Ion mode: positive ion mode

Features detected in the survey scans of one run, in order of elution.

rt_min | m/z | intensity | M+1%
16.67 | 563.509 | 1.3e2 | -
16.67 | 558.483 | 1.1e2 | -
16.67 | 451.381 | 9.7e1 | -
16.67 | 415.296 | 9.3e1 | -
16.67 | 654.556 | 8.8e1 | -
16.67 | 619.431 | 6.6e1 | -
16.67 | 408.356 | 5.8e1 | -
16.67 | 598.605 | 3.7e1 | -
16.67 | 358.258 | 3.4e1 | -
16.67 | 382.330 | 3.4e1 | -
16.68 | 415.290 | 9.9e1 | -
16.68 | 437.371 | 9.5e1 | -
16.68 | 261.146 | 9.0e1 | -
16.68 | 489.408 | 8.8e1 | -
16.68 | 601.519 | 8.5e1 | -
16.68 | 663.454 | 8.4e1 | -
16.68 | 783.551 | 7.6e1 | -
16.68 | 471.355 | 6.6e1 | -
16.68 | 313.228 | 6.1e1 | -
16.68 | 458.359 | 4.1e1 | -
16.68 | 396.322 | 1.3e2 | -
16.68 | 423.341 | 1.1e2 | -
16.68 | 561.488 | 1.0e2 | -
16.68 | 533.456 | 9.4e1 | -
16.68 | 462.389 | 7.7e1 | -
16.68 | 644.473 | 6.2e1 | -
16.68 | 675.634 | 5.4e1 | -
16.68 | 409.343 | 4.4e1 | -
16.68 | 675.494 | 4.1e1 | -
16.68 | 816.596 | 3.4e1 | -
16.69 | 507.452 | 1.1e2 | -
16.69 | 660.622 | 1.0e2 | -
16.69 | 624.618 | 9.6e1 | -
16.69 | 701.560 | 8.6e1 | -
16.69 | 498.492 | 8.0e1 | -
16.69 | 686.634 | 6.2e1 | -
16.69 | 788.578 | 5.7e1 | -
16.69 | 456.428 | 5.7e1 | -
16.69 | 597.596 | 5.4e1 | -
16.69 | 730.558 | 5.0e1 | -
16.69 | 837.573 | 4.4e1 | -
16.70 | 605.561 | 1.2e2 | -
16.70 | 504.437 | 8.9e1 | -
16.70 | 513.407 | 8.8e1 | -
16.70 | 659.506 | 8.0e1 | -
16.70 | 661.478 | 6.6e1 | -
16.70 | 367.297 | 6.2e1 | -
16.70 | 541.433 | 6.1e1 | -
16.70 | 687.534 | 4.4e1 | -
16.70 | 795.528 | 4.3e1 | -
16.70 | 442.425 | 4.1e1 | -
16.71 | 519.444 | 1.1e2 | -
16.71 | 466.417 | 9.9e1 | -
16.71 | 450.390 | 8.6e1 | -
16.71 | 690.653 | 8.2e1 | -
16.71 | 470.446 | 5.8e1 | -
16.72 | 581.556 | 1.3e2 | -
16.72 | 491.413 | 1.1e2 | -
16.72 | 487.362 | 1.0e2 | -
16.72 | 658.614 | 7.5e1 | -
16.72 | 474.385 | 6.7e1 | -
16.72 | 533.357 | 6.5e1 | -
16.72 | 381.313 | 5.6e1 | -
16.72 | 511.376 | 5.4e1 | -
16.72 | 710.625 | 5.1e1 | -
16.72 | 513.508 | 4.7e1 | -
16.72 | 542.551 | 4.3e1 | -
16.72 | 499.494 | 3.6e1 | -
16.73 | 636.615 | 1.4e2 | -
16.73 | 537.490 | 1.3e2 | -
16.73 | 517.434 | 8.5e1 | -
16.73 | 516.434 | 8.1e1 | -
16.73 | 699.584 | 7.1e1 | -
16.73 | 667.177 | 3.3e1 | -
16.73 | 678.643 | 1.0e2 | -
16.73 | 631.568 | 8.6e1 | -
16.73 | 660.474 | 6.3e1 | -
16.73 | 291.249 | 5.9e1 | -
16.73 | 322.289 | 3.9e1 | -
16.74 | 505.432 | 1.2e2 | -
16.74 | 512.402 | 1.1e2 | -
16.74 | 702.521 | 9.8e1 | -
16.74 | 701.543 | 8.0e1 | -
16.74 | 569.568 | 7.9e1 | -
16.74 | 554.434 | 6.0e1 | -
16.74 | 369.311 | 5.3e1 | -
16.75 | 644.584 | 1.2e2 | -
16.75 | 599.492 | 9.4e1 | -
16.75 | 540.425 | 7.7e1 | -
16.75 | 146.980 | 6.5e1 | -
16.75 | 677.649 | 5.9e1 | -
16.75 | 469.439 | 5.6e1 | -
16.75 | 738.627 | 4.4e1 | -
16.75 | 349.287 | 3.8e1 | -
16.76 | 467.411 | 1.1e2 | -
16.76 | 577.534 | 1.1e2 | -
16.76 | 690.662 | 8.6e1 | -
16.76 | 587.503 | 8.4e1 | -
16.76 | 668.578 | 8.3e1 | -
16.76 | 712.611 | 7.7e1 | -
16.76 | 682.594 | 7.5e1 | -
16.76 | 717.538 | 5.6e1 | -
16.76 | 793.546 | 4.1e1 | -
16.77 | 605.549 | 1.3e2 | -
16.77 | 452.397 | 1.3e2 | -
16.77 | 640.561 | 1.2e2 | -
16.77 | 371.293 | 1.1e2 | -
16.77 | 674.624 | 9.9e1 | -
16.77 | 544.454 | 9.8e1 | -
16.77 | 511.486 | 8.5e1 | -
16.77 | 380.319 | 8.1e1 | -
16.77 | 423.345 | 7.9e1 | -
16.77 | 597.595 | 7.9e1 | -
16.77 | 484.473 | 6.8e1 | -
16.77 | 751.507 | 6.4e1 | -
16.77 | 381.309 | 6.0e1 | -
16.77 | 675.636 | 5.6e1 | -
16.77 | 500.401 | 5.5e1 | -
16.78 | 493.435 | 1.1e2 | -
16.78 | 627.512 | 1.0e2 | -
16.78 | 499.384 | 8.9e1 | -
16.78 | 686.616 | 7.4e1 | -
16.78 | 678.663 | 7.3e1 | -
16.78 | 411.347 | 7.2e1 | -
16.78 | 661.619 | 6.8e1 | -
16.78 | 474.377 | 6.7e1 | -
16.78 | 355.282 | 5.6e1 | -
16.78 | 444.346 | 4.1e1 | -
16.78 | 412.379 | 3.9e1 | -
16.78 | 598.611 | 3.7e1 | -
16.78 | 182.190 | 3.6e1 | -
16.79 | 532.470 | 1.2e2 | -
16.79 | 526.514 | 1.2e2 | -
16.79 | 638.630 | 1.1e2 | -
16.79 | 487.371 | 9.7e1 | -
16.79 | 149.024 | 9.3e1 | -
16.79 | 584.475 | 9.3e1 | -
16.79 | 273.164 | 9.1e1 | -
16.79 | 497.466 | 7.9e1 | -
16.79 | 666.562 | 5.6e1 | -
16.79 | 773.579 | 5.1e1 | -
16.79 | 403.290 | 4.9e1 | -
16.79 | 537.501 | 1.3e2 | -
16.79 | 561.481 | 1.1e2 | -
16.79 | 411.354 | 8.9e1 | -
16.79 | 660.483 | 7.0e1 | -
16.79 | 405.308 | 6.1e1 | -
16.79 | 725.588 | 5.2e1 | -
16.79 | 789.584 | 4.9e1 | -
16.79 | 251.183 | 3.4e1 | -
16.80 | 684.573 | 1.4e2 | -
16.80 | 601.496 | 1.2e2 | -
16.80 | 633.584 | 1.2e2 | -
16.80 | 850.223 | 1.1e2 | -
16.80 | 619.569 | 1.1e2 | -
16.80 | 664.640 | 1.0e2 | -
16.80 | 851.221 | 1.0e2 | 76
16.80 | 517.425 | 9.1e1 | -
16.80 | 501.399 | 8.4e1 | -
16.80 | 481.433 | 8.3e1 | -
16.80 | 448.371 | 7.3e1 | -
16.80 | 217.103 | 6.9e1 | -
16.80 | 460.360 | 6.4e1 | -
16.80 | 663.634 | 6.0e1 | -
16.80 | 758.581 | 4.9e1 | -
16.80 | 570.583 | 4.3e1 | -
16.80 | 427.386 | 4.1e1 | -
16.81 | 702.526 | 1.3e2 | -
16.81 | 547.470 | 1.2e2 | -
16.81 | 678.641 | 9.5e1 | -
16.81 | 672.618 | 9.0e1 | -
16.81 | 637.611 | 7.6e1 | -
16.81 | 555.548 | 7.0e1 | -
16.81 | 613.171 | 5.2e1 | -
16.81 | 584.606 | 3.5e1 | -
16.82 | 650.629 | 1.2e2 | -
16.82 | 540.418 | 6.9e1 | -
16.82 | 677.631 | 6.8e1 | -
16.82 | 567.440 | 6.3e1 | -
16.82 | 433.345 | 5.2e1 | -
16.82 | 500.501 | 4.7e1 | -
16.82 | 368.310 | 4.6e1 | -
16.82 | 458.353 | 4.2e1 | -
16.83 | 492.439 | 1.4e2 | -
16.83 | 540.530 | 1.4e2 | -
16.83 | 454.362 | 1.2e2 | -
16.83 | 507.442 | 1.2e2 | -
16.83 | 553.529 | 1.0e2 | -
16.83 | 513.399 | 9.2e1 | -
16.83 | 443.325 | 8.6e1 | -
16.83 | 419.325 | 6.7e1 | -
16.83 | 790.575 | 6.4e1 | -
16.83 | 486.384 | 6.2e1 | -
16.83 | 497.372 | 5.8e1 | -
16.83 | 716.660 | 5.7e1 | -
16.83 | 484.479 | 5.3e1 | -
16.84 | 535.476 | 1.4e2 | -
16.84 | 642.556 | 1.2e2 | -
16.84 | 605.563 | 1.2e2 | -
16.84 | 631.534 | 1.2e2 | -
16.84 | 589.522 | 1.1e2 | -
16.84 | 459.345 | 9.8e1 | -
16.84 | 621.594 | 9.8e1 | -
16.84 | 490.424 | 8.7e1 | -
16.84 | 541.424 | 7.4e1 | -
16.84 | 672.505 | 6.5e1 | -
16.84 | 402.286 | 5.4e1 | -
16.84 | 445.312 | 1.4e2 | -
16.84 | 628.541 | 1.3e2 | -
16.84 | 543.430 | 1.2e2 | -
16.84 | 455.385 | 1.1e2 | -
16.84 | 504.436 | 9.3e1 | -
16.84 | 671.561 | 8.1e1 | -
16.84 | 533.350 | 5.4e1 | -
16.84 | 421.340 | 5.3e1 | -
16.84 | 511.384 | 5.1e1 | -
16.84 | 773.593 | 4.6e1 | -
16.84 | 760.573 | 4.6e1 | -
16.85 | 660.610 | 1.4e2 | -
16.85 | 505.418 | 1.1e2 | -
16.85 | 504.429 | 1.0e2 | -
16.85 | 569.458 | 9.7e1 | -
16.85 | 654.570 | 9.6e1 | -
16.85 | 461.369 | 9.4e1 | -
16.85 | 476.399 | 8.0e1 | -
16.85 | 448.363 | 7.2e1 | -
16.86 | 438.378 | 1.4e2 | -
16.86 | 551.505 | 1.4e2 | -
16.86 | 624.619 | 1.0e2 | -
16.86 | 447.345 | 1.0e2 | -
16.86 | 435.357 | 6.8e1 | -
16.86 | 651.635 | 6.4e1 | -
16.86 | 471.347 | 5.2e1 | -
16.86 | 229.141 | 3.7e1 | -
16.87 | 465.403 | 9.4e1 | -
16.87 | 550.166 | 8.9e1 | 45
16.87 | 688.649 | 8.1e1 | -
16.87 | 704.674 | 7.1e1 | -
16.87 | 713.595 | 6.1e1 | -
16.87 | 751.493 | 5.6e1 | -
16.88 | 556.443 | 1.4e2 | -
16.88 | 357.256 | 1.4e2 | -
16.88 | 481.418 | 1.2e2 | -
16.88 | 505.435 | 1.0e2 | -
16.88 | 583.477 | 7.6e1 | -
16.88 | 556.555 | 6.8e1 | -
16.88 | 429.303 | 6.7e1 | -
16.88 | 313.229 | 6.3e1 | -
16.88 | 434.368 | 5.6e1 | -
16.88 | 732.539 | 5.5e1 | -
16.88 | 385.284 | 4.7e1 | -
16.89 | 640.541 | 1.2e2 | -
16.89 | 664.652 | 1.1e2 | -
16.89 | 698.585 | 1.1e2 | -
16.89 | 545.457 | 1.0e2 | -
16.89 | 627.518 | 9.7e1 | -
16.89 | 423.339 | 7.9e1 | -
16.89 | 394.328 | 7.9e1 | -
16.89 | 484.470 | 6.5e1 | -
16.89 | 403.295 | 6.0e1 | -
16.89 | 772.581 | 5.9e1 | -
16.89 | 541.122 | 5.4e1 | -
16.90 | 518.455 | 1.3e2 | -
16.90 | 633.573 | 1.2e2 | -
16.90 | 605.552 | 1.2e2 | -
16.90 | 577.528 | 1.2e2 | -
16.90 | 527.416 | 1.2e2 | -
16.90 | 609.584 | 1.1e2 | -
16.90 | 575.504 | 1.1e2 | -
16.90 | 493.435 | 1.0e2 | -
16.90 | 703.523 | 8.5e1 | -
16.90 | 701.562 | 8.2e1 | -
16.90 | 740.635 | 6.9e1 | -
16.90 | 533.359 | 6.7e1 | -
16.90 | 727.599 | 5.5e1 | -
16.90 | 639.640 | 4.6e1 | -
16.90 | 625.629 | 4.6e1 | -
16.90 | 427.383 | 4.6e1 | -
16.90 | 480.430 | 1.4e2 | -
16.90 | 635.589 | 1.2e2 | -
16.90 | 629.526 | 1.1e2 | -
16.90 | 643.548 | 9.8e1 | -
16.90 | 712.607 | 8.7e1 | -
16.90 | 625.534 | 6.8e1 | -
16.90 | 637.631 | 6.7e1 | -
16.90 | 702.659 | 6.5e1 | -
16.90 | 417.294 | 6.0e1 | -
16.90 | 456.439 | 4.8e1 | -
16.90 | 215.123 | 4.4e1 | -
16.91 | 571.453 | 1.4e2 | -
16.91 | 558.473 | 1.2e2 | -
16.91 | 507.451 | 1.1e2 | -
16.91 | 638.616 | 1.1e2 | -
16.91 | 616.448 | 1.0e2 | -
16.91 | 635.601 | 9.8e1 | -
16.91 | 623.609 | 8.2e1 | -
16.91 | 645.580 | 7.9e1 | -
16.91 | 470.448 | 6.8e1 | -
16.91 | 420.347 | 4.6e1 | -
16.92 | 591.541 | 1.4e2 | -
16.92 | 610.599 | 1.2e2 | -
16.92 | 609.597 | 9.6e1 | -
16.92 | 487.374 | 9.3e1 | -
16.92 | 459.336 | 9.0e1 | -
16.92 | 502.417 | 8.0e1 | -
16.92 | 381.311 | 7.5e1 | -
16.92 | 380.314 | 7.1e1 | -
16.92 | 313.236 | 5.6e1 | -
16.92 | 556.566 | 4.5e1 | -
16.93 | 595.574 | 1.3e2 | -
16.93 | 441.354 | 1.1e2 | -
16.93 | 479.422 | 8.5e1 | -
16.93 | 704.662 | 8.3e1 | -
16.93 | 433.338 | 5.1e1 | -
16.93 | 527.525 | 5.0e1 | -
16.93 | 705.676 | 4.3e1 | -
16.94 | 650.627 | 1.3e2 | -
16.94 | 644.593 | 1.1e2 | -
16.94 | 539.512 | 1.0e2 | -
16.94 | 467.408 | 8.8e1 | -
16.94 | 688.638 | 8.7e1 | -
16.94 | 497.473 | 7.6e1 | -
16.94 | 583.573 | 7.0e1 | -
16.94 | 724.630 | 5.9e1 | -
16.94 | 706.691 | 5.8e1 | -
16.95 | 454.365 | 1.3e2 | -
16.95 | 817.527 | 1.3e2 | -
16.95 | 567.440 | 1.2e2 | -
16.95 | 754.457 | 9.1e1 | -
16.95 | 335.267 | 1.4e2 | -
16.95 | 810.516 | 1.4e2 | -
16.95 | 692.400 | 1.3e2 | -
16.95 | 512.405 | 1.2e2 | -
16.95 | 773.473 | 8.7e1 | -
16.95 | 837.527 | 8.5e1 | -
16.95 | 737.394 | 7.7e1 | -
16.95 | 759.392 | 7.6e1 | -
16.95 | 555.441 | 7.0e1 | -
16.95 | 802.477 | 6.9e1 | -
16.95 | 367.299 | 5.9e1 | -
16.96 | 721.392 | 1.4e2 | -
16.96 | 607.572 | 1.3e2 | -
16.96 | 584.486 | 1.3e2 | -
16.96 | 805.423 | 1.2e2 | -
16.96 | 734.409 | 1.2e2 | -
16.96 | 672.400 | 1.1e2 | -
16.96 | 674.391 | 9.2e1 | -
16.96 | 468.438 | 8.9e1 | -
16.96 | 822.495 | 8.7e1 | -
16.96 | 599.493 | 8.6e1 | -
16.96 | 671.568 | 8.4e1 | -
16.96 | 597.486 | 7.1e1 | -
16.96 | 474.383 | 6.9e1 | -
16.96 | 679.347 | 5.5e1 | -
16.96 | 528.532 | 3.9e1 | -
16.97 | 702.513 | 1.4e2 | -
16.97 | 481.425 | 9.4e1 | -
16.97 | 102.087 | 8.0e1 | -
16.97 | 637.618 | 7.8e1 | -
16.97 | 570.581 | 6.5e1 | -
16.97 | 352.297 | 5.4e1 | -
16.97 | 412.373 | 5.0e1 | -
16.98 | 700.546 | 1.1e2 | -
16.98 | 516.430 | 9.6e1 | -
16.98 | 495.454 | 9.3e1 | -
16.98 | 597.603 | 6.9e1 | -
16.98 | 273.162 | 6.7e1 | -
16.98 | 729.562 | 6.1e1 | -
16.98 | 349.280 | 4.3e1 | -
16.99 | 703.194 | 1.4e2 | -
16.99 | 704.190 | 1.1e2 | -
16.99 | 459.343 | 9.4e1 | -
16.99 | 583.456 | 8.5e1 | -
16.99 | 952.567 | 6.0e1 | -
16.99 | 102.092 | 5.7e1 | -
16.99 | 665.649 | 5.1e1 | -
16.99 | 420.351 | 4.5e1 | -
17.00 | 477.400 | 9.9e1 | -
17.00 | 487.367 | 9.8e1 | -
17.00 | 680.556 | 7.7e1 | -
17.01 | 530.435 | 1.1e2 | -
17.01 | 583.583 | 8.4e1 | -
17.01 | 436.373 | 7.5e1 | -
17.01 | 392.295 | 6.8e1 | -
17.01 | 611.486 | 6.7e1 | -
17.01 | 619.436 | 5.3e1 | -
17.01 | 653.651 | 4.6e1 | -
17.01 | 629.524 | 1.1e2 | -
17.01 | 352.304 | 6.7e1 | -
17.01 | 354.290 | 5.4e1 | -
17.01 | 631.477 | 5.3e1 | -
17.01 | 193.158 | 4.9e1 | -
17.01 | 499.487 | 3.4e1 | -
17.02 | 507.450 | 1.2e2 | -
17.02 | 624.611 | 1.1e2 | -
17.02 | 599.502 | 1.1e2 | -
17.02 | 712.595 | 1.1e2 | -
17.02 | 312.322 | 1.1e2 | -
17.02 | 659.505 | 9.6e1 | -
17.02 | 697.590 | 7.5e1 | -
